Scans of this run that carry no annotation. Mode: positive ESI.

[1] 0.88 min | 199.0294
78.9977 -> I=9
97.0081 -> I=25
106.9923 -> I=79
125.0027 -> I=100
158.0029 -> I=61
176.0134 -> I=19

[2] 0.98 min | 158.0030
78.9977 -> I=20
97.0081 -> I=53
106.9923 -> I=88
111.9687 -> I=9
125.0027 -> I=100

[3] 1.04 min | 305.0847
84.0448 -> I=5
86.0969 -> I=5
98.0605 -> I=4
100.1127 -> I=3
102.1283 -> I=3
110.0607 -> I=3
116.0710 -> I=5
124.0872 -> I=6
125.0906 -> I=3
173.0424 -> I=3
287.1058 -> I=4
287.1366 -> I=3
287.1672 -> I=4
305.0844 -> I=100

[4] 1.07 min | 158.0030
78.9976 -> I=21
84.9602 -> I=10
97.0080 -> I=57
106.9923 -> I=87
125.0027 -> I=100

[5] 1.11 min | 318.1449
83.0608 -> I=3
96.0687 -> I=3
107.0496 -> I=10
109.0765 -> I=4
124.0871 -> I=64
125.0714 -> I=3
135.0553 -> I=3
167.0814 -> I=12
184.1082 -> I=45
238.0955 -> I=3
258.1241 -> I=22
286.1193 -> I=6
300.1323 -> I=5
318.1412 -> I=100

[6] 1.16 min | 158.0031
78.9977 -> I=20
84.9603 -> I=9
97.0080 -> I=56
106.9923 -> I=85
111.9686 -> I=5
125.0027 -> I=100

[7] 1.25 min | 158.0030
78.9976 -> I=20
84.9602 -> I=5
97.0080 -> I=57
106.9923 -> I=86
111.9686 -> I=9
125.0027 -> I=100

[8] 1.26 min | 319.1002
83.0499 -> I=3
111.0441 -> I=2
121.1016 -> I=2
124.0871 -> I=3
124.8976 -> I=3
128.0280 -> I=2
128.0708 -> I=4
157.0071 -> I=3
171.0248 -> I=2
187.0571 -> I=3
245.1171 -> I=2
283.1422 -> I=2
301.1474 -> I=4
319.0997 -> I=100

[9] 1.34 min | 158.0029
78.9976 -> I=21
97.0080 -> I=55
106.9923 -> I=90
111.9686 -> I=10
125.0027 -> I=100

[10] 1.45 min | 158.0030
78.9976 -> I=21
97.0080 -> I=59
106.9923 -> I=85
125.0026 -> I=100

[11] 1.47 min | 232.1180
83.0499 -> I=44
84.0450 -> I=78
85.0290 -> I=42
95.0496 -> I=97
111.0443 -> I=54
125.0600 -> I=48
126.0551 -> I=65
128.0708 -> I=49
138.0550 -> I=32
154.0863 -> I=44
155.0704 -> I=80
171.0233 -> I=54
172.0966 -> I=32
214.1074 -> I=100

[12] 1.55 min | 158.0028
78.9976 -> I=20
97.0080 -> I=57
106.9923 -> I=86
125.0027 -> I=100

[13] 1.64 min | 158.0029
78.9976 -> I=19
97.0080 -> I=56
106.9923 -> I=85
111.9686 -> I=4
125.0027 -> I=100

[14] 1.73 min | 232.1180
83.0497 -> I=54
84.0450 -> I=71
85.0290 -> I=49
98.0607 -> I=30
104.0710 -> I=35
111.0444 -> I=100
126.0551 -> I=58
128.0708 -> I=89
129.0551 -> I=32
138.0550 -> I=40
140.0705 -> I=43
208.9550 -> I=45
214.1075 -> I=48
232.1140 -> I=90

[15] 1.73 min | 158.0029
78.9977 -> I=21
97.0080 -> I=56
106.9923 -> I=88
111.9686 -> I=4
125.0027 -> I=100

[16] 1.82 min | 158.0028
78.9976 -> I=21
97.0081 -> I=57
106.9923 -> I=84
111.9687 -> I=5
125.0027 -> I=100

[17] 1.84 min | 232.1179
83.0497 -> I=53
84.0448 -> I=38
85.0289 -> I=50
86.0606 -> I=31
98.0604 -> I=31
104.0710 -> I=36
111.0443 -> I=100
126.0549 -> I=62
128.0706 -> I=78
138.0550 -> I=44
140.0706 -> I=41
208.9551 -> I=52
214.1073 -> I=57
232.1143 -> I=96

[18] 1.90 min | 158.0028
78.9976 -> I=22
97.0081 -> I=60
106.9923 -> I=90
111.9687 -> I=5
125.0027 -> I=100

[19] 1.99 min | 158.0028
78.9977 -> I=18
97.0081 -> I=54
106.9923 -> I=83
111.9687 -> I=5
125.0027 -> I=100

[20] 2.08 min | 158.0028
78.9977 -> I=21
97.0081 -> I=57
106.9923 -> I=86
111.9687 -> I=5
125.0027 -> I=100

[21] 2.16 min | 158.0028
78.9976 -> I=20
97.0080 -> I=57
106.9923 -> I=82
111.9687 -> I=6
125.0026 -> I=100

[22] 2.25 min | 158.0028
78.9976 -> I=21
97.0080 -> I=58
106.9922 -> I=86
111.9686 -> I=6
125.0026 -> I=100

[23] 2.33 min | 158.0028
78.9976 -> I=21
97.0080 -> I=58
106.9923 -> I=84
111.9686 -> I=6
125.0027 -> I=100

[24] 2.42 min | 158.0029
78.9977 -> I=20
97.0081 -> I=57
106.9923 -> I=85
111.9687 -> I=5
125.0027 -> I=100

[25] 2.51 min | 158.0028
78.9977 -> I=19
97.0081 -> I=55
106.9923 -> I=81
111.9687 -> I=5
125.0027 -> I=100
140.1434 -> I=4

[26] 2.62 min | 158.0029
78.9977 -> I=20
97.0081 -> I=57
98.0605 -> I=4
106.9923 -> I=80
111.9687 -> I=4
125.0028 -> I=100

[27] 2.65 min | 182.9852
90.9482 -> I=8
113.9640 -> I=100
131.9744 -> I=32
138.0915 -> I=4
141.9587 -> I=17
159.9692 -> I=14
165.1024 -> I=6
166.0862 -> I=5

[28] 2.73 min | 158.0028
78.9977 -> I=22
97.0081 -> I=58
98.0605 -> I=5
99.0809 -> I=4
106.9923 -> I=89
111.9687 -> I=5
125.0027 -> I=100
130.0653 -> I=5
140.1435 -> I=5

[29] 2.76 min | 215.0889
86.0970 -> I=18
95.0495 -> I=13
109.0649 -> I=20
111.0439 -> I=9
114.0551 -> I=12
123.0802 -> I=9
126.0548 -> I=9
129.1023 -> I=12
137.0594 -> I=9
170.1181 -> I=12
183.1127 -> I=10
197.1298 -> I=20
198.1118 -> I=13
215.0867 -> I=100

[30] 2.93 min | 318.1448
102.0557 -> I=3
107.0497 -> I=7
112.0760 -> I=3
124.0871 -> I=48
167.0819 -> I=9
184.1082 -> I=33
258.1251 -> I=13
286.1184 -> I=3
300.0973 -> I=3
300.1294 -> I=7
300.1911 -> I=5
301.0847 -> I=4
301.1199 -> I=4
318.1402 -> I=100

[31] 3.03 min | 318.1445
107.0494 -> I=7
109.0764 -> I=4
124.0872 -> I=69
135.0554 -> I=3
167.0819 -> I=10
184.1083 -> I=41
258.1242 -> I=21
273.1236 -> I=4
286.1183 -> I=7
300.0959 -> I=4
300.1313 -> I=9
300.1914 -> I=5
301.1189 -> I=3
318.1402 -> I=100

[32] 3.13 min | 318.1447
96.0689 -> I=3
107.0495 -> I=8
109.0765 -> I=4
124.0871 -> I=74
167.0815 -> I=13
184.1081 -> I=47
258.1242 -> I=21
274.1174 -> I=3
286.1179 -> I=6
300.0973 -> I=4
300.1336 -> I=7
300.1945 -> I=6
301.1208 -> I=3
318.1410 -> I=100

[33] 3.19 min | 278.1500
84.0451 -> I=11
110.0602 -> I=12
126.0554 -> I=11
128.0707 -> I=15
142.0863 -> I=10
186.1027 -> I=22
204.1018 -> I=48
214.0981 -> I=17
228.1230 -> I=15
246.1235 -> I=100
260.1022 -> I=13
260.1300 -> I=22
261.0888 -> I=9
261.1244 -> I=9

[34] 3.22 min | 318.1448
96.0687 -> I=5
107.0496 -> I=10
109.0764 -> I=4
124.0872 -> I=83
135.0554 -> I=3
167.0816 -> I=15
184.1082 -> I=60
258.1239 -> I=27
286.1183 -> I=6
300.1323 -> I=6
318.1425 -> I=100

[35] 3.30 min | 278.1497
84.0451 -> I=2
115.0395 -> I=2
126.0550 -> I=5
146.1176 -> I=3
186.1027 -> I=9
204.1017 -> I=14
214.0979 -> I=5
218.1148 -> I=3
232.1321 -> I=2
246.1236 -> I=32
260.1034 -> I=3
260.1300 -> I=6
261.0883 -> I=2
278.1456 -> I=100

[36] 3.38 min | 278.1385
84.0450 -> I=5
126.0552 -> I=10
186.1028 -> I=26
204.1016 -> I=22
214.0974 -> I=19
218.1187 -> I=5
246.1237 -> I=100
260.1028 -> I=11
260.1297 -> I=14
260.1674 -> I=6
261.1259 -> I=5

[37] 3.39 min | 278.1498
84.0451 -> I=2
126.0553 -> I=4
186.1027 -> I=10
204.1015 -> I=10
214.0972 -> I=9
218.1149 -> I=2
233.1285 -> I=2
246.1238 -> I=45
260.1034 -> I=5
260.1297 -> I=5
260.1680 -> I=3
261.1246 -> I=3
278.1472 -> I=100

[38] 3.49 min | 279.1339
111.0444 -> I=22
163.0750 -> I=5
163.0870 -> I=8
191.0690 -> I=9
217.1345 -> I=5
219.0649 -> I=24
219.1150 -> I=7
221.0445 -> I=11
233.1288 -> I=5
235.1447 -> I=5
247.1077 -> I=7
261.0750 -> I=8
261.1244 -> I=28
279.1368 -> I=100

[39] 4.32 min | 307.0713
173.0956 -> I=1
187.1112 -> I=1
201.0883 -> I=1
245.1309 -> I=1
247.1058 -> I=1
247.1432 -> I=1
261.1188 -> I=1
263.1390 -> I=1
275.1037 -> I=3
275.1390 -> I=5
289.0605 -> I=20
289.1174 -> I=3
289.1543 -> I=7
307.0714 -> I=100

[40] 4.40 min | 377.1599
227.1067 -> I=4
253.1215 -> I=5
283.1109 -> I=9
284.1183 -> I=26
299.1316 -> I=8
313.1477 -> I=5
327.1248 -> I=37
331.1184 -> I=5
331.1614 -> I=6
341.1458 -> I=4
345.1023 -> I=5
345.1422 -> I=12
359.1164 -> I=8
359.1520 -> I=100

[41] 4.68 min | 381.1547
135.0807 -> I=20
161.0960 -> I=16
173.0963 -> I=16
229.1217 -> I=21
257.1161 -> I=22
299.1284 -> I=16
303.1244 -> I=17
317.1393 -> I=22
335.1521 -> I=23
345.1353 -> I=25
349.1396 -> I=20
363.1484 -> I=44
364.1417 -> I=27
381.1580 -> I=100

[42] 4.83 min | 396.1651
273.1127 -> I=19
287.1280 -> I=21
297.1488 -> I=20
315.1226 -> I=38
315.1594 -> I=25
333.1337 -> I=54
333.1710 -> I=18
343.1176 -> I=24
343.1545 -> I=33
361.1281 -> I=78
361.1659 -> I=44
378.1579 -> I=30
379.1386 -> I=100
379.1773 -> I=25

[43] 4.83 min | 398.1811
229.1217 -> I=17
257.1170 -> I=17
275.1282 -> I=19
289.1438 -> I=19
299.1280 -> I=22
303.1233 -> I=18
317.1389 -> I=40
335.1124 -> I=21
335.1493 -> I=53
345.1335 -> I=43
363.1062 -> I=17
363.1440 -> I=100
381.1168 -> I=22
381.1545 -> I=67

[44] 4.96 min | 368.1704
241.1219 -> I=18
245.1173 -> I=19
259.1327 -> I=19
271.1446 -> I=19
287.1284 -> I=43
305.1388 -> I=56
315.1233 -> I=36
333.1339 -> I=79
333.1709 -> I=18
350.1219 -> I=15
350.1634 -> I=25
351.1436 -> I=100
351.1808 -> I=15
368.1754 -> I=65

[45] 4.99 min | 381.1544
109.0651 -> I=18
187.1114 -> I=19
215.1067 -> I=18
257.1169 -> I=23
271.1333 -> I=20
299.1288 -> I=20
317.1391 -> I=27
335.1503 -> I=29
345.1341 -> I=27
345.1718 -> I=19
349.1372 -> I=21
363.1460 -> I=47
364.1415 -> I=28
381.1578 -> I=100

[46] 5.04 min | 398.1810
229.1227 -> I=19
257.1178 -> I=20
271.1332 -> I=16
275.1281 -> I=16
289.1439 -> I=21
299.1279 -> I=24
317.1385 -> I=51
335.1117 -> I=18
335.1493 -> I=46
345.1329 -> I=45
345.1702 -> I=22
363.1439 -> I=100
363.1816 -> I=19
381.1545 -> I=90

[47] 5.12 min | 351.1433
173.0958 -> I=41
199.1114 -> I=44
241.1224 -> I=42
245.1160 -> I=56
259.1338 -> I=45
276.0761 -> I=55
287.1014 -> I=48
287.1291 -> I=66
291.1256 -> I=41
305.1391 -> I=51
315.1237 -> I=48
319.1284 -> I=100
333.1366 -> I=98
333.1759 -> I=67

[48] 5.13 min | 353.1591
109.0650 -> I=26
187.1116 -> I=30
201.1272 -> I=25
215.1062 -> I=25
229.1218 -> I=42
247.1320 -> I=27
271.1337 -> I=29
275.1297 -> I=26
289.1444 -> I=39
317.1396 -> I=32
321.1437 -> I=32
335.1516 -> I=58
336.1474 -> I=27
353.1620 -> I=100

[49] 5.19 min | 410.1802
241.1226 -> I=20
283.1331 -> I=20
287.1284 -> I=17
301.1438 -> I=26
311.1278 -> I=22
315.1233 -> I=21
329.1381 -> I=43
333.1341 -> I=17
347.1494 -> I=50
357.1334 -> I=40
375.1438 -> I=89
392.1732 -> I=22
393.1548 -> I=100
410.1786 -> I=57

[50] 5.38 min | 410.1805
287.1283 -> I=18
301.1436 -> I=20
311.1277 -> I=20
315.1234 -> I=21
329.1388 -> I=48
347.1120 -> I=23
347.1493 -> I=45
357.1332 -> I=41
357.1706 -> I=24
375.1440 -> I=93
375.1820 -> I=21
392.1714 -> I=21
393.1548 -> I=100
410.1786 -> I=61

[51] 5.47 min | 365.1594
157.1013 -> I=24
213.1274 -> I=23
227.1066 -> I=21
241.1214 -> I=22
255.1374 -> I=21
259.1334 -> I=27
273.1494 -> I=21
283.1337 -> I=24
301.1444 -> I=38
319.1552 -> I=43
329.1393 -> I=33
347.1508 -> I=47
347.1884 -> I=21
365.1628 -> I=100

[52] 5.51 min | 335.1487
109.0652 -> I=45
159.1168 -> I=38
173.0960 -> I=46
215.1064 -> I=54
229.1212 -> I=62
243.1360 -> I=46
257.1182 -> I=54
271.1337 -> I=69
289.1447 -> I=80
299.1286 -> I=48
299.1648 -> I=38
303.1333 -> I=63
317.1407 -> I=100
317.1781 -> I=54

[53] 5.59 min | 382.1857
255.1377 -> I=24
259.1332 -> I=28
273.1485 -> I=27
283.1328 -> I=24
287.1278 -> I=22
301.1433 -> I=53
319.1544 -> I=55
329.1380 -> I=45
347.1117 -> I=25
347.1490 -> I=100
347.1858 -> I=24
365.1216 -> I=32
365.1600 -> I=89
382.1902 -> I=57

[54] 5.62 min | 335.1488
173.0959 -> I=21
187.1114 -> I=22
215.1044 -> I=19
229.1215 -> I=32
257.1180 -> I=26
271.1336 -> I=33
289.1443 -> I=35
299.1280 -> I=24
299.1646 -> I=21
303.1331 -> I=30
303.1701 -> I=44
317.1406 -> I=47
317.1782 -> I=21
335.1537 -> I=100

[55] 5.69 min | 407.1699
107.0859 -> I=20
109.0651 -> I=21
123.0807 -> I=19
135.0804 -> I=19
241.1217 -> I=20
255.1376 -> I=20
297.1492 -> I=22
325.1437 -> I=19
329.1393 -> I=22
343.1552 -> I=28
361.1654 -> I=26
371.1466 -> I=25
389.1583 -> I=53
407.1734 -> I=100

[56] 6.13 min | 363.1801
229.1219 -> I=49
251.0769 -> I=47
257.1171 -> I=41
257.1533 -> I=41
271.1339 -> I=40
285.1493 -> I=51
299.1290 -> I=42
299.1646 -> I=70
317.1394 -> I=46
317.1753 -> I=60
327.1593 -> I=62
331.1613 -> I=39
345.1342 -> I=77
345.1706 -> I=100

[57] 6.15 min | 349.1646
135.0804 -> I=22
215.1065 -> I=22
225.1277 -> I=23
229.1220 -> I=27
243.1378 -> I=31
271.1339 -> I=25
285.1492 -> I=34
289.1464 -> I=21
291.0756 -> I=30
303.1600 -> I=32
313.1439 -> I=30
331.1549 -> I=47
331.1924 -> I=21
349.1679 -> I=100

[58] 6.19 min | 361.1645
173.0959 -> I=15
241.1218 -> I=17
255.1375 -> I=20
269.1522 -> I=17
283.1337 -> I=18
297.1491 -> I=26
301.1451 -> I=18
315.1599 -> I=30
325.1444 -> I=17
329.1476 -> I=16
343.1195 -> I=15
343.1553 -> I=39
343.1931 -> I=15
361.1674 -> I=100

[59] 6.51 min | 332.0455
172.9733 -> I=6
173.9766 -> I=7
174.9889 -> I=11
175.9923 -> I=14
177.0294 -> I=2
179.0267 -> I=2
203.9874 -> I=2
204.0404 -> I=6
204.9995 -> I=25
206.0029 -> I=40
206.0342 -> I=6
215.0031 -> I=2
242.0138 -> I=5
332.0455 -> I=100

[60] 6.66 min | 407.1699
107.0858 -> I=18
109.0653 -> I=16
123.0807 -> I=17
133.1012 -> I=15
135.0807 -> I=15
283.1330 -> I=16
301.1433 -> I=17
329.1388 -> I=19
343.1539 -> I=17
361.1642 -> I=17
375.1469 -> I=21
389.1585 -> I=29
389.1967 -> I=22
407.1680 -> I=100

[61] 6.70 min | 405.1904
107.0858 -> I=21
109.0651 -> I=21
123.0810 -> I=19
133.1012 -> I=21
135.0804 -> I=20
161.0960 -> I=22
299.1650 -> I=22
327.1599 -> I=23
341.1754 -> I=31
359.1840 -> I=24
369.1702 -> I=23
387.1422 -> I=20
387.1827 -> I=48
405.1938 -> I=100

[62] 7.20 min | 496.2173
95.0859 -> I=40
107.0859 -> I=48
121.1014 -> I=49
161.0961 -> I=41
401.1530 -> I=43
415.1641 -> I=48
415.2203 -> I=50
433.1804 -> I=67
443.2124 -> I=60
447.1572 -> I=50
461.1674 -> I=84
461.2209 -> I=65
479.1838 -> I=100
496.2111 -> I=59

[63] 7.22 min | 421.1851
95.0862 -> I=37
107.0859 -> I=42
109.0652 -> I=38
119.0858 -> I=42
123.0807 -> I=48
135.0804 -> I=38
145.1014 -> I=37
157.1011 -> I=36
159.1170 -> I=40
177.0907 -> I=43
343.1537 -> I=42
357.1701 -> I=46
403.1712 -> I=70
421.1815 -> I=100

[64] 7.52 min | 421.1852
95.0860 -> I=33
107.0860 -> I=38
109.0652 -> I=32
119.0857 -> I=35
121.1014 -> I=30
123.0807 -> I=30
133.1013 -> I=33
135.0805 -> I=32
157.1011 -> I=31
173.0962 -> I=30
343.1540 -> I=32
403.1693 -> I=47
403.2223 -> I=30
421.1817 -> I=100

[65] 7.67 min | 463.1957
95.0861 -> I=72
107.0859 -> I=100
109.0651 -> I=87
109.1015 -> I=69
119.0859 -> I=86
121.1012 -> I=82
123.0808 -> I=78
133.1013 -> I=96
135.0805 -> I=73
149.0963 -> I=82
161.0961 -> I=85
173.0965 -> I=77
175.1120 -> I=67
177.0912 -> I=67

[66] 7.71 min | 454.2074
119.0857 -> I=45
341.1752 -> I=42
359.1479 -> I=47
359.1858 -> I=48
373.1609 -> I=40
373.2049 -> I=47
377.1578 -> I=49
387.1859 -> I=46
391.1701 -> I=63
401.1985 -> I=50
405.1495 -> I=68
419.1683 -> I=100
419.2080 -> I=90
437.1722 -> I=82

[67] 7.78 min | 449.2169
95.0859 -> I=68
107.0859 -> I=63
109.0650 -> I=80
119.0858 -> I=66
121.1015 -> I=74
123.0803 -> I=77
133.1015 -> I=65
135.0805 -> I=58
145.1011 -> I=59
149.0961 -> I=63
159.1168 -> I=72
165.0911 -> I=59
371.1862 -> I=64
431.2075 -> I=100

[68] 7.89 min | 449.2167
93.0704 -> I=72
95.0859 -> I=76
107.0859 -> I=100
109.0651 -> I=81
109.1015 -> I=67
119.0856 -> I=87
121.1013 -> I=87
123.0807 -> I=81
133.1012 -> I=70
135.0804 -> I=81
149.0964 -> I=69
161.0960 -> I=68
187.1121 -> I=69
431.2057 -> I=71

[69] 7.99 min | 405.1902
107.0859 -> I=26
109.0651 -> I=23
119.0858 -> I=26
133.1014 -> I=24
135.0804 -> I=27
157.1011 -> I=21
161.0959 -> I=28
173.0958 -> I=25
327.1588 -> I=28
345.1693 -> I=23
359.1856 -> I=26
387.1794 -> I=42
387.2174 -> I=28
405.1888 -> I=100

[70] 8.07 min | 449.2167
95.0860 -> I=96
107.0858 -> I=93
109.0651 -> I=100
109.1013 -> I=75
119.0858 -> I=95
121.1014 -> I=78
123.0805 -> I=94
133.1013 -> I=83
135.0805 -> I=73
137.0961 -> I=84
149.0962 -> I=82
159.1171 -> I=82
161.0961 -> I=72
431.2055 -> I=89

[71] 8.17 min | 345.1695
86.0969 -> I=17
119.0858 -> I=20
211.1122 -> I=18
225.1274 -> I=17
239.1428 -> I=17
267.1380 -> I=25
271.1333 -> I=17
281.1538 -> I=19
285.1485 -> I=33
299.1641 -> I=28
313.1445 -> I=17
327.1591 -> I=39
327.1962 -> I=21
345.1692 -> I=100

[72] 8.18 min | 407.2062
93.0703 -> I=42
95.0860 -> I=45
107.0858 -> I=44
109.0651 -> I=45
119.0857 -> I=54
121.1013 -> I=50
123.0807 -> I=43
133.1014 -> I=47
145.1013 -> I=44
161.0960 -> I=41
241.1224 -> I=40
329.1748 -> I=48
389.1954 -> I=60
407.2117 -> I=100

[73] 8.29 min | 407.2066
95.0860 -> I=62
107.0859 -> I=82
109.0651 -> I=56
119.0856 -> I=62
121.1013 -> I=62
123.0808 -> I=68
133.1011 -> I=62
135.0806 -> I=59
145.1013 -> I=60
241.1226 -> I=58
329.1745 -> I=63
375.1812 -> I=61
389.1953 -> I=72
407.2122 -> I=100

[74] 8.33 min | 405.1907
95.0860 -> I=26
107.0858 -> I=30
109.0649 -> I=24
119.0858 -> I=26
123.0806 -> I=25
133.1011 -> I=27
135.0804 -> I=23
159.1167 -> I=24
313.1434 -> I=25
327.1589 -> I=33
345.1701 -> I=26
373.1614 -> I=23
387.1755 -> I=29
405.1885 -> I=100

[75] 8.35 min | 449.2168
81.0705 -> I=74
93.0704 -> I=80
95.0859 -> I=82
107.0859 -> I=100
109.0653 -> I=70
119.0857 -> I=80
121.1014 -> I=92
123.0806 -> I=82
133.1012 -> I=81
135.0804 -> I=74
145.1010 -> I=72
149.0963 -> I=71
173.0961 -> I=66
431.2026 -> I=73

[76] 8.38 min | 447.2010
93.0702 -> I=33
95.0860 -> I=32
107.0858 -> I=36
109.0652 -> I=33
109.1015 -> I=32
119.0857 -> I=40
121.1012 -> I=38
133.1011 -> I=36
135.0803 -> I=31
145.1009 -> I=29
149.0961 -> I=32
161.0964 -> I=29
429.2336 -> I=36
447.1953 -> I=100

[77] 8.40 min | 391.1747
95.0860 -> I=30
107.0857 -> I=32
109.0651 -> I=27
119.0857 -> I=30
121.1012 -> I=25
135.0805 -> I=30
149.0235 -> I=46
157.1010 -> I=26
313.1436 -> I=31
313.1805 -> I=29
355.1905 -> I=26
359.1861 -> I=31
373.2011 -> I=49
391.1727 -> I=100

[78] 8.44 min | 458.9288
75.0003 -> I=14
158.9763 -> I=6
171.9842 -> I=5
200.9872 -> I=4
202.9120 -> I=14
255.0086 -> I=5
297.0557 -> I=100
458.9292 -> I=60

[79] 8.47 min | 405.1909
95.0861 -> I=30
107.0860 -> I=31
109.0652 -> I=28
119.0858 -> I=28
121.1015 -> I=27
123.0808 -> I=26
135.0805 -> I=28
145.1013 -> I=26
159.1168 -> I=25
161.0964 -> I=28
327.1591 -> I=31
345.1694 -> I=27
387.2186 -> I=34
405.1886 -> I=100

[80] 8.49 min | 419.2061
95.0860 -> I=30
107.0858 -> I=29
119.0858 -> I=33
121.1015 -> I=35
123.0807 -> I=26
133.1014 -> I=32
145.1013 -> I=30
149.0962 -> I=27
161.0965 -> I=29
173.0963 -> I=28
341.1747 -> I=33
387.1826 -> I=28
401.1927 -> I=40
419.2112 -> I=100

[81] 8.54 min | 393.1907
107.0859 -> I=55
109.0653 -> I=54
119.0858 -> I=56
121.1014 -> I=51
123.0806 -> I=51
133.1011 -> I=69
135.0804 -> I=51
297.0557 -> I=69
301.1438 -> I=50
315.1592 -> I=72
361.1645 -> I=56
375.1787 -> I=63
375.2172 -> I=54
393.1880 -> I=100

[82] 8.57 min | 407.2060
81.0705 -> I=41
95.0860 -> I=42
107.0858 -> I=46
119.0857 -> I=45
121.1012 -> I=48
123.0807 -> I=42
145.1013 -> I=41
149.0961 -> I=42
175.1115 -> I=42
283.1695 -> I=39
285.0190 -> I=88
329.1744 -> I=49
375.1811 -> I=44
407.2096 -> I=100

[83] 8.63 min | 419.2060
95.0860 -> I=38
107.0860 -> I=34
109.0651 -> I=35
119.0859 -> I=35
121.1014 -> I=37
133.1013 -> I=34
135.0806 -> I=31
159.1169 -> I=30
161.0962 -> I=30
225.1278 -> I=29
341.1750 -> I=32
387.1836 -> I=38
401.1928 -> I=34
419.2094 -> I=100

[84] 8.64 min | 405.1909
91.0547 -> I=27
107.0858 -> I=29
125.0235 -> I=56
145.1012 -> I=30
151.0756 -> I=29
161.0961 -> I=28
193.1223 -> I=95
209.1167 -> I=81
299.1644 -> I=74
327.1588 -> I=30
355.1535 -> I=31
387.1794 -> I=30
387.2179 -> I=28
405.1887 -> I=100

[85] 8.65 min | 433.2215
95.0861 -> I=91
107.0859 -> I=91
109.0652 -> I=72
109.1017 -> I=73
119.0858 -> I=100
121.0651 -> I=69
121.1014 -> I=74
123.0805 -> I=72
133.1012 -> I=91
135.0805 -> I=79
145.1012 -> I=89
149.0961 -> I=74
159.1169 -> I=73
161.0963 -> I=76

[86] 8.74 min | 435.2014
95.0861 -> I=33
107.0860 -> I=35
109.0652 -> I=34
119.0858 -> I=42
121.1013 -> I=39
123.0807 -> I=34
133.1013 -> I=38
135.0806 -> I=40
145.1012 -> I=29
149.0961 -> I=35
159.1168 -> I=29
175.1119 -> I=33
191.1067 -> I=29
435.1967 -> I=100

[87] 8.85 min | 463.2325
95.0861 -> I=69
107.0859 -> I=67
109.0652 -> I=52
109.1014 -> I=53
119.0858 -> I=58
121.1015 -> I=65
123.0807 -> I=60
133.1012 -> I=59
135.0807 -> I=49
145.1015 -> I=51
149.0962 -> I=47
161.0960 -> I=48
175.1118 -> I=53
463.2390 -> I=100

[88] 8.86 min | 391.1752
107.0859 -> I=42
119.0857 -> I=40
121.1015 -> I=38
135.0806 -> I=35
145.1013 -> I=33
149.0234 -> I=63
149.0962 -> I=32
173.0963 -> I=32
187.1117 -> I=32
285.1486 -> I=36
313.1801 -> I=41
359.1880 -> I=35
373.2008 -> I=52
391.1727 -> I=100

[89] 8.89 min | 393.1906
95.0861 -> I=37
107.0859 -> I=41
119.0856 -> I=46
121.1014 -> I=42
123.0807 -> I=38
133.1013 -> I=41
191.1064 -> I=39
255.1388 -> I=41
315.1595 -> I=46
333.1698 -> I=40
361.1643 -> I=45
375.1757 -> I=40
375.2222 -> I=36
393.1887 -> I=100

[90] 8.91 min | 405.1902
95.0860 -> I=28
107.0859 -> I=29
119.0857 -> I=32
121.1014 -> I=27
133.1012 -> I=30
145.1010 -> I=24
161.0961 -> I=25
173.0961 -> I=27
327.1586 -> I=23
327.1962 -> I=24
345.1697 -> I=24
373.1624 -> I=26
387.2206 -> I=34
405.1886 -> I=100

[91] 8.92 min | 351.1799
95.0860 -> I=58
107.0859 -> I=71
119.0857 -> I=68
121.1013 -> I=72
133.1011 -> I=62
171.1167 -> I=66
213.1276 -> I=63
231.1382 -> I=64
259.1327 -> I=67
273.1484 -> I=84
291.1591 -> I=66
319.1535 -> I=71
333.1692 -> I=67
351.1776 -> I=100

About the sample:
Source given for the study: environmental samples
Instrument: Q Exactive
Preparation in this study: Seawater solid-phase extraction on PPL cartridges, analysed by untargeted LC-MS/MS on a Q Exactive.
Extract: PPL solid-phase extraction
Material: coastal sea water DOM
Study: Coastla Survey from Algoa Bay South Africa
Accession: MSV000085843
